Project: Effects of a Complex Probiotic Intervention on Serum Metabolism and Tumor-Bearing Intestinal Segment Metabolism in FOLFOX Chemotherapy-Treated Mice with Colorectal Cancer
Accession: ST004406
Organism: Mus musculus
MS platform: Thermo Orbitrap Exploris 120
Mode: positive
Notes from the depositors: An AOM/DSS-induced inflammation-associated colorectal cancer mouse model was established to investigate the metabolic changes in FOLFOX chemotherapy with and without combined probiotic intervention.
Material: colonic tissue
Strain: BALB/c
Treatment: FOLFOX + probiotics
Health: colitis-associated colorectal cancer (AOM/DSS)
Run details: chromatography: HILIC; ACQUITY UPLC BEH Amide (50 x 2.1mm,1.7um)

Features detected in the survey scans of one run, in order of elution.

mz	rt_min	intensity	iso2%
199.999	1.71	6.4e5	-
726.056	1.71	6.3e5	-
1079.354	1.71	6.1e5	-
1084.824	1.71	4.2e5	-
206.077	1.71	3.9e5	-
434.339	1.71	3.6e5	-
391.777	1.71	3.5e5	-
329.315	1.71	3.5e5	-
379.295	1.71	3.1e5	-
810.531	1.71	2.6e5	-
286.089	1.71	2.4e5	-
158.972	1.71	2.3e5	-
184.073	1.72	3.0e6	-
723.542	1.72	2.0e6	-
368.279	1.72	1.4e6	-
302.214	1.72	1.0e6	-
80.618	1.72	7.8e5	-
356.279	1.72	6.8e5	-
716.061	1.72	6.5e5	-
82.393	1.72	5.7e5	-
534.392	1.72	5.1e5	-
152.056	1.72	4.1e5	-
1073.832	1.72	3.8e5	-
713.555	1.72	3.8e5	-
801.543	1.72	3.6e5	-
488.336	1.72	3.6e5	-
80.729	1.72	3.4e5	-
1064.838	1.72	3.1e5	-
1078.339	1.72	3.0e5	-
82.504	1.72	2.9e5	-
492.368	1.72	2.8e5	-
804.517	1.72	2.6e5	-
79.733	1.72	2.2e5	-
77.951	1.73	2.7e6	-
704.513	1.73	2.5e6	-
714.560	1.73	2.1e6	-
739.514	1.73	1.4e6	-
1065.846	1.73	1.3e6	-
410.290	1.73	1.3e6	-
722.546	1.73	1.2e6	-
520.376	1.73	1.1e6	-
167.048	1.73	9.9e5	-
383.789	1.73	6.5e5	-
761.631	1.73	6.2e5	-
711.543	1.73	6.0e5	-
532.375	1.73	5.4e5	-
175.896	1.73	4.8e5	-
1076.841	1.73	4.7e5	-
78.510	1.73	3.5e5	-
704.063	1.73	3.4e5	-
371.264	1.73	3.0e5	-
988.653	1.73	2.9e5	-
530.359	1.74	9.1e5	-
76.618	1.74	8.2e5	-
727.515	1.74	5.6e5	-
1182.908	1.74	5.3e5	-
200.996	1.74	4.1e5	-
154.168	1.74	4.0e5	-
590.320	1.74	4.0e5	-
394.197	1.74	3.1e5	-
574.377	1.74	3.0e5	-
76.730	1.74	3.0e5	-
182.032	1.74	3.0e5	-
244.144	1.74	2.8e5	-
199.039	1.74	2.4e5	-
1004.627	1.74	2.3e5	-
87.044	1.75	2.7e6	-
300.199	1.75	5.7e5	-
606.294	1.75	4.4e5	-
518.360	1.75	3.1e5	-
330.263	1.75	2.8e5	-
516.342	1.75	2.7e5	-
514.327	1.75	2.7e5	-
98.975	1.75	2.5e5	-
222.055	1.75	2.3e5	-
148.075	1.76	3.0e6	-
147.091	1.76	2.4e6	-
83.060	1.76	1.8e6	-
582.294	1.76	1.4e6	-
566.322	1.76	1.3e6	-
528.341	1.76	8.7e5	-
1166.882	1.76	7.4e5	-
148.042	1.76	6.1e5	-
201.087	1.76	4.9e5	-
924.560	1.76	4.7e5	-
418.316	1.76	4.5e5	-
130.159	1.76	4.3e5	-
75.061	1.76	3.5e5	-
526.331	1.76	3.3e5	-
634.480	1.76	2.8e5	-
608.464	1.77	2.9e6	-
342.263	1.77	1.3e6	-
127.098	1.77	7.0e5	-
1007.644	1.77	6.8e5	-
742.387	1.77	5.2e5	-
347.171	1.77	4.8e5	-
673.528	1.77	4.3e5	-
1009.655	1.77	4.2e5	-
366.263	1.77	3.7e5	-
969.664	1.77	3.3e5	-
